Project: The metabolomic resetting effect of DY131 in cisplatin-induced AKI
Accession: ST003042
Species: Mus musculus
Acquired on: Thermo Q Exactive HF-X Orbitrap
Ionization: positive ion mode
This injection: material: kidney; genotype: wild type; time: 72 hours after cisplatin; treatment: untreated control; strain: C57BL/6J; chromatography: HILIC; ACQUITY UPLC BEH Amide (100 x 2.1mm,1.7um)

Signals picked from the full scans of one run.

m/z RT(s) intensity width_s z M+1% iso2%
236.1 699 2.5e4 5 - - -
323.2 699 7.5e3 10 - - -
307.2 699 6.2e3 6 - - -
104.1 700 1.8e5 10 - - -
288.3 700 2.1e5 10 - - -
208.2 700 2.0e5 7 - - -
256.3 700 8.2e4 13 - - -
248.1 700 1.1e4 53 - - -
251.1 700 7.6e3 12 - - -
174.1 701 2.7e4 56 - - -
72.1 701 9.2e3 25 - - -
184.1 702 1.4e4 15 - - -
417.2 702 6.5e3 7 - - -
169.1 703 2.0e5 14 - - -
161.1 703 7.5e3 6 - - -
104.1 705 2.5e5 7 - - -
284.1 705 7.5e3 9 - - -
91.1 706 1.6e4 9 - - -
208.2 708 1.9e5 5 - - -
187.1 708 5.4e4 12 - - -
233.9 708 9.5e3 9 - - -
240.2 708 6.3e3 11 - - -
226.2 709 9.3e4 5 - - -
256.3 709 7.4e4 6 - - -
352.3 709 8.5e3 40 - - -
216.1 709 7.5e3 12 - - -
386.1 710 6.7e3 8 - - -
190.1 711 7.1e3 9 - - -
298.3 711 6.6e3 8 - - -
182.1 712 2.5e4 5 - - -
187.1 714 5.1e4 8 - - -
196.1 714 8.3e3 5 - - -
258.1 714 6.5e3 7 - - -
758.6 715 1.0e4 10 - - -
